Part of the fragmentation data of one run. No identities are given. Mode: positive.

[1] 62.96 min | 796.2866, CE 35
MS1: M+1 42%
* 291.3022[6]
* 469.3961[3]
* 489.4562[3]
* 546.2991[4]
* 564.4359[3]
* 574.2687[23]
* 575.2476[2]
* 592.2944[18]
* 649.3437[41]
* 650.3174[3]
* 667.3004[100]
* 703.4186[2]
* 721.4055[9]
* 778.4146[12]

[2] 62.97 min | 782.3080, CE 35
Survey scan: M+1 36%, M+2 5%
* 327.2095[13]
* 377.2849[4]
* 455.2858[7]
* 488.3536[3]
* 506.2307[3]
* 509.4653[4]
* 525.4039[2]
* 578.3667[7]
* 584.2607[5]
* 635.3613[9]
* 653.4299[100]
* 707.5153[2]
* 764.5151[5]

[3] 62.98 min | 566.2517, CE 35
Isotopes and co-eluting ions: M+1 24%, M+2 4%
* 179.0017[8]
* 215.0550[5]
* 233.1155[8]
* 273.1590[11]
* 274.1354[8]
* 275.2253[10]
* 316.2468[12]
* 401.2853[29]
* 404.3227[23]
* 419.3372[31]
* 437.2864[5]
* 473.4235[21]
* 491.4236[4]
* 504.3658[5]
* 520.2927[5]
* 530.3687[5]
* 547.8272[15]
* 548.4433[100]

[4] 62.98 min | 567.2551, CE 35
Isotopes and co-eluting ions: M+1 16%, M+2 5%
* 179.0643[9]
* 215.0611[4]
* 233.0253[6]
* 273.1527[11]
* 274.1117[10]
* 275.2130[11]
* 316.2585[13]
* 401.3185[24]
* 402.2891[9]
* 404.3165[19]
* 405.3747[5]
* 419.2425[27]
* 420.2412[10]
* 437.2028[5]
* 473.3145[17]
* 474.3586[5]
* 548.3258[100]
* 549.3259[39]

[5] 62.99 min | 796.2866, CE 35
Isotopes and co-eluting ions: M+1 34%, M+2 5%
* 291.2563[7]
* 469.3171[4]
* 546.3732[4]
* 564.3602[4]
* 574.3024[22]
* 592.2667[17]
* 649.3625[44]
* 650.3253[4]
* 667.3992[100]
* 703.3491[2]
* 720.8578[3]
* 721.5296[7]
* 778.3304[12]

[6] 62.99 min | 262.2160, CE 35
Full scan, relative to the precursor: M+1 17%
* 83.9026[100]
* 94.9893[7]
* 96.0876[12]
* 108.0137[4]
* 109.0607[6]
* 109.9878[5]
* 121.9959[10]
* 124.0328[10]
* 136.0291[22]
* 138.0097[8]
* 150.0618[18]
* 164.1738[6]
* 206.1617[71]
* 218.2522[9]
* 220.2658[11]
* 233.2135[16]
* 234.2231[51]
* 244.2618[16]

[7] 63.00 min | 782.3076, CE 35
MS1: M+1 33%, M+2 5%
* 327.2055[13]
* 377.2413[5]
* 455.3389[7]
* 488.2358[3]
* 506.3531[3]
* 509.4719[4]
* 525.4852[3]
* 560.3923[2]
* 578.3862[7]
* 584.2825[5]
* 635.3593[9]
* 653.4714[100]
* 707.3550[3]
* 764.3717[6]

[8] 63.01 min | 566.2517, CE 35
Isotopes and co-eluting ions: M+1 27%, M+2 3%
* 178.9623[9]
* 215.0454[4]
* 233.0355[5]
* 241.1550[4]
* 271.2312[4]
* 273.1575[10]
* 274.1417[7]
* 275.2808[9]
* 316.2072[14]
* 318.2027[4]
* 401.3801[23]
* 404.2353[19]
* 419.3290[27]
* 437.2394[5]
* 473.3464[17]
* 491.4919[4]
* 504.4462[4]
* 548.2802[100]

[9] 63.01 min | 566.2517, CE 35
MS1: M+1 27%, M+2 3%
* 178.9891[9]
* 215.0740[4]
* 233.1577[4]
* 241.1855[4]
* 273.1727[10]
* 274.1454[9]
* 275.2444[11]
* 316.2501[11]
* 401.2632[23]
* 402.2396[6]
* 404.2440[19]
* 405.3588[5]
* 419.2741[31]
* 420.2745[7]
* 437.1425[6]
* 473.3066[13]
* 548.3593[100]
* 549.3366[24]

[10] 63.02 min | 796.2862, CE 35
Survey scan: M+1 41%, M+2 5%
* 291.1961[6]
* 469.3707[3]
* 489.4920[2]
* 546.2346[3]
* 564.3060[4]
* 574.2648[19]
* 575.2603[2]
* 592.3649[19]
* 649.3863[42]
* 650.3777[4]
* 667.3395[100]
* 703.2768[2]
* 721.3781[9]
* 778.4194[12]

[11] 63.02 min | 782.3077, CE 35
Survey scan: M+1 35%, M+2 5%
* 327.2185[11]
* 377.2531[4]
* 455.2764[7]
* 488.3746[2]
* 506.2582[2]
* 509.3865[5]
* 525.5037[2]
* 560.2818[2]
* 578.3056[8]
* 584.3504[4]
* 635.3478[12]
* 653.3725[100]
* 707.3981[4]
* 764.5197[5]

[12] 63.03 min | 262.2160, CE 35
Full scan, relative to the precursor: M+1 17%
* 81.0063[4]
* 83.9361[100]
* 95.1063[8]
* 96.0943[12]
* 109.0878[4]
* 110.0731[4]
* 122.0772[10]
* 124.0719[12]
* 133.0807[3]
* 136.1382[13]
* 138.0355[8]
* 150.1017[14]
* 164.0661[8]
* 178.1978[3]
* 206.1668[60]
* 218.2321[8]
* 233.1900[17]
* 244.2202[17]

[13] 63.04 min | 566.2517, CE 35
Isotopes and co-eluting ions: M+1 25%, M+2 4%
* 161.9770[3]
* 179.0719[7]
* 215.0010[4]
* 232.9864[8]
* 241.1604[4]
* 273.1590[8]
* 274.1588[8]
* 275.2207[11]
* 316.2616[11]
* 401.2352[22]
* 404.3066[20]
* 419.2670[30]
* 437.2864[4]
* 473.2810[16]
* 491.3846[5]
* 504.3183[5]
* 530.4396[4]
* 548.2572[100]

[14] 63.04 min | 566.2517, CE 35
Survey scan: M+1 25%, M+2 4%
* 179.0428[9]
* 233.0523[5]
* 273.2008[11]
* 274.1825[7]
* 275.1975[11]
* 316.2253[10]
* 401.2980[21]
* 402.3975[4]
* 404.2869[17]
* 419.2916[29]
* 420.2932[5]
* 437.3365[4]
* 473.3407[14]
* 491.2519[4]
* 504.3589[4]
* 520.3179[4]
* 548.3127[100]
* 549.3826[18]

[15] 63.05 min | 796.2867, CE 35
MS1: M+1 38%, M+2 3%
* 291.2738[7]
* 469.3094[4]
* 489.3891[2]
* 546.3441[4]
* 564.4139[3]
* 574.3171[24]
* 575.3339[2]
* 592.3657[17]
* 649.3797[41]
* 650.3388[3]
* 667.3281[100]
* 703.4123[2]
* 721.3505[10]
* 778.4022[15]

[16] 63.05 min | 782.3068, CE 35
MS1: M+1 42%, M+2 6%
* 327.3644[9]
* 377.2301[3]
* 455.3005[6]
* 509.3129[4]
* 560.4164[3]
* 578.3047[9]
* 584.4453[3]
* 635.3882[13]
* 653.4204[100]
* 707.4055[4]
* 764.6041[4]

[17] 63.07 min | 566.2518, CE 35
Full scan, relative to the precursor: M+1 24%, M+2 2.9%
* 179.0636[8]
* 233.1217[8]
* 241.2536[5]
* 273.1783[9]
* 274.1220[6]
* 275.2605[10]
* 316.3080[13]
* 401.3182[24]
* 404.2242[18]
* 418.7950[12]
* 419.4210[22]
* 437.1249[3]
* 473.3453[15]
* 491.3479[5]
* 504.3291[5]
* 520.3315[5]
* 530.3555[4]
* 548.3017[100]

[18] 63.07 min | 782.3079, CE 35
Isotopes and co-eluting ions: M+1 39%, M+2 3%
* 327.2499[8]
* 377.2818[2]
* 455.3146[6]
* 509.3785[3]
* 560.3180[3]
* 578.4189[9]
* 584.2991[3]
* 635.3719[14]
* 653.3830[100]
* 707.4623[3]
* 764.5623[3]

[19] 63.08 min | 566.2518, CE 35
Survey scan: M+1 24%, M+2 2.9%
* 162.0911[4]
* 179.0046[9]
* 233.0610[7]
* 273.1619[9]
* 274.1004[9]
* 275.2263[9]
* 316.2129[13]
* 401.2673[22]
* 402.3665[9]
* 404.2847[20]
* 405.3585[4]
* 419.3023[27]
* 420.3815[9]
* 437.1289[7]
* 473.3207[13]
* 474.3209[5]
* 548.3380[100]
* 549.3367[30]

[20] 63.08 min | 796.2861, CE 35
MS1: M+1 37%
* 291.2742[8]
* 469.3986[3]
* 523.2733[2]
* 546.3325[4]
* 564.4632[5]
* 574.2917[21]
* 592.3365[22]
* 649.3318[42]
* 650.3375[3]
* 667.3629[100]
* 703.4061[3]
* 721.3724[11]
* 778.4274[14]

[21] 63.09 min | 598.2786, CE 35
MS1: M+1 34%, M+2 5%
* 291.3237[5]
* 323.1758[9]
* 366.1624[10]
* 367.3758[2]
* 419.3038[5]
* 436.3989[4]
* 437.2853[10]
* 451.3610[11]
* 469.2819[100]
* 523.3642[12]
* 548.3358[13]
* 565.2544[8]
* 566.3217[13]
* 579.3804[3]
* 580.3448[11]

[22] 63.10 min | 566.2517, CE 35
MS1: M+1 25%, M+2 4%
* 179.1530[7]
* 215.0691[4]
* 233.1034[6]
* 241.1241[5]
* 273.2043[11]
* 274.1697[6]
* 275.2426[8]
* 316.2659[10]
* 401.3062[23]
* 404.3265[16]
* 419.3037[27]
* 437.2917[5]
* 473.2959[16]
* 491.3768[5]
* 504.3860[5]
* 520.3641[4]
* 530.3614[4]
* 548.2869[100]

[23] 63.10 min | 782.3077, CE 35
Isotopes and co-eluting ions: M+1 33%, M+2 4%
* 327.2409[8]
* 455.3636[4]
* 509.4243[3]
* 560.4031[3]
* 578.4136[10]
* 584.3606[4]
* 635.4222[17]
* 653.4096[100]
* 707.4753[3]
* 764.4295[4]

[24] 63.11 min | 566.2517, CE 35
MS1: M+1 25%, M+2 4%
* 179.0320[8]
* 233.1217[4]
* 273.2565[11]
* 274.1487[8]
* 275.2892[9]
* 316.2870[9]
* 401.3094[23]
* 402.2490[6]
* 404.2704[18]
* 405.3484[4]
* 419.2474[28]
* 420.2706[7]
* 437.1731[6]
* 473.3273[15]
* 491.3440[4]
* 530.4317[4]
* 548.3051[100]
* 549.4103[22]

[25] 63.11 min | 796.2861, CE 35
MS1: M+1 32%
* 291.1573[5]
* 469.3726[3]
* 523.4048[2]
* 546.4139[2]
* 564.4608[5]
* 574.2982[22]
* 575.2557[2]
* 592.3098[19]
* 649.3871[47]
* 667.3651[100]
* 703.3426[4]
* 721.3522[11]
* 778.4371[13]

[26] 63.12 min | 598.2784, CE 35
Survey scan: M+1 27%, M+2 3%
* 291.2402[5]
* 323.2878[10]
* 366.1478[13]
* 367.3385[3]
* 419.3176[4]
* 436.2749[5]
* 437.2656[11]
* 451.3275[12]
* 469.2720[100]
* 522.8561[3]
* 523.4830[10]
* 548.3530[16]
* 565.3434[10]
* 566.3087[13]
* 579.4092[3]
* 580.3492[10]

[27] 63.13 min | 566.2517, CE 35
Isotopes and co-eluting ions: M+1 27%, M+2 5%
* 179.0903[6]
* 214.9904[3]
* 233.1256[4]
* 241.0916[4]
* 273.1494[7]
* 274.1436[7]
* 275.2220[8]
* 316.2196[8]
* 401.2711[22]
* 404.3240[16]
* 419.2977[23]
* 437.3223[4]
* 473.3088[13]
* 491.2374[4]
* 504.4759[3]
* 520.3701[3]
* 530.3542[4]
* 548.2794[100]

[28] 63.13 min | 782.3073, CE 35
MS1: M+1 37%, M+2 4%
* 327.3302[7]
* 455.3185[6]
* 509.3577[3]
* 560.4156[4]
* 578.3521[8]
* 584.2108[4]
* 635.3923[18]
* 653.4281[100]
* 707.4800[4]
* 764.4815[3]

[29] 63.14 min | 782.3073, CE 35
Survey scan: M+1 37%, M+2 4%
* 327.2982[10]
* 455.3103[5]
* 509.3634[3]
* 560.3610[3]
* 578.3550[8]
* 584.3303[4]
* 635.4133[17]
* 636.4444[2]
* 653.4409[100]
* 654.3748[12]
* 707.3784[3]
* 764.4528[3]

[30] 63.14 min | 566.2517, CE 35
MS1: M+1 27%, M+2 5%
* 178.9918[8]
* 215.1460[4]
* 241.2758[5]
* 273.1305[9]
* 274.1594[8]
* 275.2048[11]
* 316.2937[12]
* 401.2927[19]
* 402.2600[9]
* 404.3251[17]
* 419.2951[30]
* 420.2788[9]
* 437.1208[9]
* 473.3435[15]
* 474.3420[4]
* 491.2802[5]
* 548.3738[100]
* 549.3128[29]

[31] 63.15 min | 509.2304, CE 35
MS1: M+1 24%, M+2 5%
* 171.0903[4]
* 217.0889[20]
* 241.1737[10]
* 251.0360[3]
* 273.0931[3]
* 275.2283[20]
* 292.1592[9]
* 316.2993[4]
* 318.2117[4]
* 358.3627[3]
* 362.3057[8]
* 386.2910[4]
* 404.3058[23]
* 445.3176[5]
* 447.3516[3]
* 463.3659[9]
* 473.3375[3]
* 491.3356[100]

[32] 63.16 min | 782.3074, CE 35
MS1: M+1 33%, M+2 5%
* 327.2684[9]
* 455.3403[6]
* 509.4447[3]
* 560.3865[4]
* 578.3660[9]
* 584.4081[3]
* 635.3677[17]
* 653.4118[100]
* 707.4059[4]
* 764.3509[3]

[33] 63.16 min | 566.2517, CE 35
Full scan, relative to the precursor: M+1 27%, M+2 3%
* 179.0337[9]
* 215.0089[4]
* 233.1518[4]
* 271.1522[5]
* 273.1927[8]
* 274.1464[8]
* 275.2423[10]
* 316.3456[14]
* 401.2318[26]
* 404.2568[20]
* 419.1631[37]
* 420.3287[4]
* 437.3306[6]
* 473.3670[14]
* 491.2968[6]
* 520.4005[5]
* 547.5606[11]
* 548.3415[100]

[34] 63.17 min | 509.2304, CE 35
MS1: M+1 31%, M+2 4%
* 171.1121[3]
* 217.0258[22]
* 241.2019[10]
* 273.2385[3]
* 275.1481[23]
* 291.3246[3]
* 292.1741[8]
* 316.2461[4]
* 318.3591[4]
* 358.3755[3]
* 362.2737[9]
* 386.1904[4]
* 404.2643[22]
* 445.3347[7]
* 447.4349[3]
* 463.2932[9]
* 473.3310[3]
* 491.3377[100]

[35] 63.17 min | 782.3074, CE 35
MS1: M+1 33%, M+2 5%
* 327.2850[11]
* 455.3050[5]
* 509.3511[3]
* 560.3537[3]
* 578.3315[9]
* 584.3586[3]
* 635.4130[17]
* 636.3852[5]
* 653.3765[100]
* 654.4229[22]
* 707.3619[3]
* 764.4562[3]

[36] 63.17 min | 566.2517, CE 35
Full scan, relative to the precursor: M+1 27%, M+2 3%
* 179.1066[8]
* 233.1174[6]
* 241.1782[5]
* 273.1675[10]
* 274.1485[9]
* 275.2004[8]
* 316.2598[10]
* 401.3102[22]
* 402.2687[9]
* 404.3152[16]
* 405.3144[7]
* 419.2813[25]
* 420.2987[14]
* 437.2194[8]
* 473.3331[15]
* 491.2524[5]
* 548.3265[100]
* 549.3422[33]

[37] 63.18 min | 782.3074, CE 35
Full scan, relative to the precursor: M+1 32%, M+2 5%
* 327.2367[8]
* 455.3280[4]
* 509.3720[3]
* 560.3702[4]
* 578.3455[9]
* 584.4128[3]
* 635.3849[19]
* 653.3884[100]
* 707.3962[4]
* 764.4972[4]

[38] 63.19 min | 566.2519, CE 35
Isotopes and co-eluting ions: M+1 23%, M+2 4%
* 179.0536[7]
* 233.0781[6]
* 241.2565[4]
* 273.1805[9]
* 274.1937[7]
* 275.3206[10]
* 291.1858[5]
* 316.2060[12]
* 401.2977[27]
* 404.4104[17]
* 418.7088[7]
* 419.3127[30]
* 420.2852[4]
* 437.3683[6]
* 473.3799[17]
* 491.4031[7]
* 504.4279[5]
* 548.2865[100]

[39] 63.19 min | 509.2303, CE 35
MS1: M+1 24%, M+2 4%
* 171.1258[2]
* 217.0870[24]
* 241.1369[11]
* 273.2510[5]
* 275.1859[27]
* 292.1817[8]
* 316.2961[4]
* 318.1208[3]
* 358.3557[3]
* 362.2260[8]
* 370.3372[3]
* 386.3312[4]
* 404.3586[27]
* 445.3750[7]
* 447.3303[4]
* 463.4011[9]
* 473.3697[5]
* 491.4017[100]

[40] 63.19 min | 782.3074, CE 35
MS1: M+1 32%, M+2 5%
* 327.2032[12]
* 455.2852[7]
* 509.3387[3]
* 560.3603[3]
* 578.2740[9]
* 579.4382[3]
* 584.2418[5]
* 635.3746[17]
* 636.3547[8]
* 653.4185[100]
* 654.4091[36]
* 707.3751[4]
* 764.5499[3]

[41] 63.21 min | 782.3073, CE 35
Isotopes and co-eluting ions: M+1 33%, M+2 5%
* 327.3465[8]
* 455.3364[4]
* 509.3425[3]
* 560.3318[3]
* 578.3653[10]
* 635.3713[17]
* 653.3484[100]
* 707.4612[3]
* 764.3931[3]

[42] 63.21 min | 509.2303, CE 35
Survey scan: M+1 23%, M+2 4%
* 171.0899[3]
* 217.0637[20]
* 241.1532[8]
* 251.0169[3]
* 273.2167[3]
* 275.2583[20]
* 292.2214[9]
* 316.2258[3]
* 318.2376[4]
* 344.2543[3]
* 362.3027[9]
* 386.2480[4]
* 404.3038[26]
* 445.2924[6]
* 447.3713[3]
* 463.2950[7]
* 473.3165[3]
* 491.2939[100]

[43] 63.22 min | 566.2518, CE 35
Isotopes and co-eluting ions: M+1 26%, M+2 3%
* 179.0892[7]
* 241.0329[5]
* 273.1656[9]
* 274.0881[7]
* 275.2224[10]
* 316.2714[10]
* 401.3074[27]
* 404.3089[19]
* 418.6629[7]
* 419.3250[26]
* 420.3320[8]
* 437.3910[9]
* 473.2783[14]
* 491.2737[6]
* 520.2171[4]
* 530.3793[4]
* 547.6279[10]
* 548.3438[100]

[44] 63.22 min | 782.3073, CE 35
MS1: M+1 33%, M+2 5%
* 327.2651[10]
* 455.2725[6]
* 509.3460[3]
* 560.3362[3]
* 578.3034[8]
* 579.3885[2]
* 584.2779[4]
* 635.3837[18]
* 636.4031[5]
* 653.4001[100]
* 654.4373[27]
* 707.3259[4]
* 764.3913[3]

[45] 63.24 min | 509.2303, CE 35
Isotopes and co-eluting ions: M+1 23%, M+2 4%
* 171.1223[4]
* 217.0926[26]
* 218.1590[5]
* 241.2106[12]
* 275.2228[19]
* 276.2171[8]
* 292.1919[11]
* 293.1321[4]
* 316.1865[4]
* 362.2759[6]
* 404.2968[21]
* 405.3368[12]
* 446.3419[4]
* 447.3317[4]
* 463.3478[8]
* 464.3631[5]
* 491.3292[100]
* 492.3520[60]

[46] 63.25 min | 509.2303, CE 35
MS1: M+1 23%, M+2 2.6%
* 170.8296[3]
* 217.0836[19]
* 241.1541[10]
* 273.1325[3]
* 275.1584[22]
* 292.2585[8]
* 316.3596[4]
* 318.3555[4]
* 358.3151[3]
* 362.3568[9]
* 370.4166[3]
* 386.3207[5]
* 404.2547[24]
* 445.4205[5]
* 447.3901[3]
* 463.3809[8]
* 473.3403[4]
* 491.4057[100]

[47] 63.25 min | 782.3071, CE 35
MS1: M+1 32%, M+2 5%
* 327.3483[7]
* 455.2912[5]
* 509.4498[3]
* 560.2570[3]
* 578.2934[9]
* 584.3073[2]
* 635.3260[19]
* 653.3997[100]
* 707.4987[4]
* 764.4075[3]

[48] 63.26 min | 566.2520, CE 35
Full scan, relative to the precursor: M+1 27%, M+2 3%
* 179.0603[6]
* 233.0422[4]
* 241.2639[4]
* 273.0992[11]
* 274.1005[7]
* 275.2196[11]
* 291.1801[5]
* 316.2104[7]
* 401.2753[21]
* 404.2352[20]
* 419.2779[29]
* 420.3135[8]
* 437.4277[7]
* 473.3522[14]
* 491.4872[5]
* 504.4470[4]
* 547.3937[9]
* 548.3473[100]

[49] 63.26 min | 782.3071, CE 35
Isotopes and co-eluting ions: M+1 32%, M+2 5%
* 327.2205[10]
* 328.3270[2]
* 455.3299[5]
* 509.3301[3]
* 560.3936[3]
* 578.3826[8]
* 579.3664[3]
* 584.3102[4]
* 635.3698[17]
* 636.4311[6]
* 653.4238[100]
* 654.4091[29]
* 707.3875[3]
* 764.4688[3]

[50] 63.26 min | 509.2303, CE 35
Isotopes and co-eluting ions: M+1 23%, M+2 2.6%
* 171.0789[3]
* 217.0768[21]
* 218.0752[5]
* 241.1539[9]
* 251.1655[3]
* 275.1821[18]
* 276.3182[7]
* 292.2339[7]
* 362.2655[8]
* 386.3526[4]
* 404.2817[19]
* 405.3806[11]
* 445.3453[3]
* 447.3790[4]
* 463.2783[7]
* 464.3961[4]
* 491.3304[100]
* 492.3199[55]

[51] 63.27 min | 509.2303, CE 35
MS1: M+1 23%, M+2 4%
* 217.0500[21]
* 241.1323[11]
* 251.2633[3]
* 273.2419[3]
* 275.2384[21]
* 292.1550[9]
* 302.2759[3]
* 316.2932[4]
* 318.3019[4]
* 358.2877[3]
* 362.2411[8]
* 386.3788[5]
* 404.2997[26]
* 445.3909[5]
* 447.3310[3]
* 463.3146[9]
* 473.3857[3]
* 491.3276[100]

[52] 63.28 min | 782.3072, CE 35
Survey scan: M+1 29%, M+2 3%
* 327.2801[8]
* 455.2802[5]
* 509.4056[3]
* 560.3831[3]
* 578.2857[11]
* 584.2529[3]
* 635.3480[20]
* 653.4721[100]
* 707.2723[5]
* 764.5728[3]

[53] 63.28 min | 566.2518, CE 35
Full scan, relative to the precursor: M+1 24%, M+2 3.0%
* 179.0940[6]
* 233.1843[6]
* 271.0779[6]
* 273.1742[10]
* 274.1042[6]
* 275.2775[9]
* 291.1277[6]
* 293.3293[5]
* 316.1488[9]
* 401.3028[23]
* 404.2189[16]
* 419.2847[30]
* 420.2784[7]
* 437.3475[12]
* 473.3684[17]
* 491.3221[7]
* 547.4101[7]
* 548.3299[100]

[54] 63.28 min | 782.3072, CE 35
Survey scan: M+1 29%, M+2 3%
* 327.2438[9]
* 455.3120[5]
* 509.3886[3]
* 560.3416[3]
* 578.3395[8]
* 584.3171[4]
* 635.3931[16]
* 636.4397[4]
* 653.4167[100]
* 654.4626[20]
* 707.3616[4]
* 764.4175[3]

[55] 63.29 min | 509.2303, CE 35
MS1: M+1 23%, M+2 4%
* 217.0345[26]
* 218.1210[4]
* 241.1388[10]
* 242.1731[4]
* 275.2182[22]
* 276.2761[9]
* 292.2321[9]
* 293.1605[4]
* 316.3251[4]
* 362.2056[8]
* 363.3480[4]
* 386.3028[4]
* 404.2885[23]
* 405.3705[12]
* 463.3005[7]
* 464.4060[4]
* 491.3297[100]
* 492.3240[60]

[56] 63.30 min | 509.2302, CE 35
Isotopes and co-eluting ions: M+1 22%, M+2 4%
* 171.1199[3]
* 217.1349[23]
* 241.2252[9]
* 251.0421[3]
* 275.1805[23]
* 292.2407[8]
* 316.2585[3]
* 318.3934[3]
* 358.3215[3]
* 362.3151[9]
* 370.2811[3]
* 386.3817[4]
* 404.2485[27]
* 445.3261[5]
* 447.2664[4]
* 463.4030[9]
* 473.4616[3]
* 491.3096[100]

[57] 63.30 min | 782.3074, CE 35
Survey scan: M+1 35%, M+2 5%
* 327.1893[8]
* 455.3337[5]
* 509.3419[4]
* 560.3537[3]
* 578.3506[8]
* 584.3813[2]
* 635.3571[19]
* 653.4095[100]
* 707.3232[4]
* 764.4861[2]

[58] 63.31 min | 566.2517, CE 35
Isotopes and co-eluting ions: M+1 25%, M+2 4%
* 179.0639[7]
* 259.1574[5]
* 273.1312[10]
* 274.0977[6]
* 275.2635[8]
* 291.2762[5]
* 293.2942[6]
* 316.3087[11]
* 401.3289[21]
* 404.3231[16]
* 419.2911[33]
* 420.2693[12]
* 437.2645[10]
* 473.3691[15]
* 491.3317[9]
* 520.4620[5]
* 530.3725[4]
* 548.2857[100]

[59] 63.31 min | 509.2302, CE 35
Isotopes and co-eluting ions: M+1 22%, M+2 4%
* 217.0749[26]
* 218.1291[5]
* 241.2702[10]
* 251.1281[4]
* 275.1887[17]
* 276.2071[11]
* 292.1949[8]
* 293.1621[5]
* 362.2883[8]
* 363.3171[6]
* 386.2626[4]
* 404.3237[21]
* 405.3014[14]
* 446.3077[4]
* 463.2456[5]
* 464.3389[5]
* 491.3095[100]
* 492.3242[72]

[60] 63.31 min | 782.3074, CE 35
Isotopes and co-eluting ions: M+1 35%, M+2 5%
* 327.2874[10]
* 455.3237[6]
* 509.3550[3]
* 560.3797[3]
* 578.3279[9]
* 579.4561[2]
* 584.3208[5]
* 635.3893[16]
* 636.4388[5]
* 653.3869[100]
* 654.4299[30]
* 707.3523[4]
* 764.4328[3]

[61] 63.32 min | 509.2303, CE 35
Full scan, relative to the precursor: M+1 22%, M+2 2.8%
* 171.1158[4]
* 217.0612[21]
* 241.1592[9]
* 251.1782[3]
* 273.1830[4]
* 275.2842[22]
* 292.1605[8]
* 316.2417[4]
* 318.1613[4]
* 358.2698[3]
* 362.2814[10]
* 386.3297[3]
* 404.3300[25]
* 445.3912[8]
* 447.3395[4]
* 463.3050[10]
* 473.3074[3]
* 491.4283[100]

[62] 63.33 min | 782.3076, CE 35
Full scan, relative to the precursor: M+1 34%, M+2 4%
* 327.2540[9]
* 455.3104[5]
* 509.5231[3]
* 560.3966[3]
* 578.3192[9]
* 584.2659[3]
* 635.4049[20]
* 653.3947[100]
* 707.4424[4]
* 764.4700[2]

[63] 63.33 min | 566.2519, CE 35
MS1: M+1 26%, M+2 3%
* 179.0325[6]
* 233.1763[4]
* 273.2148[8]
* 274.2090[7]
* 275.1980[8]
* 291.2531[5]
* 293.2947[7]
* 316.2733[11]
* 367.3741[5]
* 401.3199[19]
* 404.2108[16]
* 419.3271[28]
* 420.3668[8]
* 437.3427[11]
* 473.3856[12]
* 491.3936[8]
* 530.3743[5]
* 548.3101[100]

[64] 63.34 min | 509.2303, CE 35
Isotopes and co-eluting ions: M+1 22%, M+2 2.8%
* 171.1136[3]
* 217.0350[27]
* 218.1094[4]
* 241.1310[11]
* 273.1990[4]
* 275.2321[20]
* 276.1747[7]
* 292.1622[8]
* 362.2354[8]
* 363.2777[4]
* 386.3110[4]
* 404.3064[21]
* 405.3234[9]
* 445.3289[5]
* 463.3177[8]
* 464.3564[4]
* 491.3375[100]
* 492.3237[47]

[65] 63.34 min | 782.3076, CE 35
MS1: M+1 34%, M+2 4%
* 327.2776[10]
* 328.3571[2]
* 455.3247[6]
* 509.3694[4]
* 560.3925[3]
* 578.3179[9]
* 579.4041[3]
* 584.2803[4]
* 635.3747[18]
* 636.3954[5]
* 653.3939[100]
* 654.4206[25]
* 707.3151[4]
* 764.4007[3]

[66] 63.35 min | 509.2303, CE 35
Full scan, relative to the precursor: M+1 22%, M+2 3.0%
* 171.1458[3]
* 217.1641[21]
* 241.1602[11]
* 251.0132[4]
* 273.2496[4]
* 275.1811[22]
* 292.2255[6]
* 316.3219[4]
* 318.1846[4]
* 358.3135[3]
* 362.3192[10]
* 370.3187[3]
* 386.2122[5]
* 404.3546[25]
* 445.2973[6]
* 463.3839[8]
* 473.2585[4]
* 491.3140[100]

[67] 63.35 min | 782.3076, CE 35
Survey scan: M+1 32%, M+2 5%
* 327.2049[10]
* 455.2644[4]
* 509.3580[3]
* 560.3801[5]
* 578.3198[8]
* 584.3110[3]
* 635.3419[17]
* 653.3810[100]
* 707.3614[4]
* 764.5273[4]

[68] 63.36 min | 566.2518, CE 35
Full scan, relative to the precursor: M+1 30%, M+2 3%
* 179.0309[6]
* 233.1706[4]
* 259.0783[4]
* 273.2424[8]
* 274.0817[5]
* 275.2104[9]
* 293.3293[8]
* 316.1907[11]
* 367.3640[4]
* 401.3120[25]
* 404.3562[17]
* 419.2988[26]
* 420.3447[7]
* 437.2385[10]
* 473.3973[15]
* 491.3959[7]
* 530.3839[4]
* 548.3889[100]

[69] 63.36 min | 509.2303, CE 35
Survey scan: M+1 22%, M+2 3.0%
* 217.0608[28]
* 218.1956[4]
* 241.1823[12]
* 242.2132[6]
* 273.1674[5]
* 275.2012[24]
* 276.3108[10]
* 292.1358[10]
* 293.1231[4]
* 362.1834[7]
* 363.3021[5]
* 404.3173[23]
* 405.3479[18]
* 446.2944[6]
* 463.2435[7]
* 464.3050[8]
* 491.3299[100]
* 492.3324[79]

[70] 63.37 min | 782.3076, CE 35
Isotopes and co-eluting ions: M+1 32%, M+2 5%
* 327.2562[10]
* 455.2768[6]
* 509.3770[3]
* 560.4024[3]
* 578.3256[9]
* 584.3224[4]
* 635.3937[17]
* 636.4075[4]
* 653.4076[100]
* 654.4166[16]
* 707.3622[4]
* 764.4309[3]

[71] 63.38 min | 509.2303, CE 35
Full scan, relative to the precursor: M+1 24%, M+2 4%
* 171.0544[4]
* 217.1670[18]
* 241.2134[11]
* 251.1873[3]
* 273.1506[4]
* 275.2373[23]
* 291.1373[3]
* 292.2553[9]
* 316.3668[3]
* 358.3542[3]
* 362.2784[8]
* 370.3519[4]
* 386.4159[3]
* 404.2655[28]
* 445.2976[5]
* 463.3057[9]
* 473.3687[4]
* 491.3211[100]

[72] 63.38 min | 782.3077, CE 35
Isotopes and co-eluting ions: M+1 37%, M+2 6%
* 327.2556[7]
* 455.3983[5]
* 509.3849[3]
* 560.3807[3]
* 578.2980[9]
* 584.3708[3]
* 635.3618[17]
* 653.3608[100]
* 707.4018[3]
* 764.3513[3]

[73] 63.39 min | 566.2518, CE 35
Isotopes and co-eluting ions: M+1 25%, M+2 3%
* 179.0816[6]
* 233.1222[4]
* 273.2273[9]
* 274.1759[6]
* 275.1846[9]
* 291.2295[4]
* 293.2106[12]
* 316.2736[9]
* 401.3258[16]
* 404.3488[17]
* 419.2670[34]
* 420.3353[7]
* 437.2131[10]
* 473.2973[14]
* 491.3030[9]
* 520.3031[4]
* 530.2396[4]
* 548.3217[100]

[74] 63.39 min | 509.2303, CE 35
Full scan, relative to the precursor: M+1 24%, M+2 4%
* 171.0685[4]
* 217.0867[27]
* 218.1887[5]
* 241.1505[9]
* 275.1619[23]
* 276.2882[11]
* 292.1259[9]
* 293.2302[4]
* 316.2634[4]
* 362.1575[9]
* 363.2604[5]
* 404.2922[23]
* 405.3146[15]
* 445.3365[5]
* 463.3496[9]
* 464.3660[5]
* 491.3096[100]
* 492.4006[72]

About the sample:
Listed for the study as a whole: Petroselinum crispum, blank sample
Instrument: LTQ-FT (Thermo Fisher Scientific)
Run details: cultivar: Paramount; treatment: cultivation shelf grown; organism: Petroselinum crispum; tissue: root
Project: LC-MS analysis of parsley
Repository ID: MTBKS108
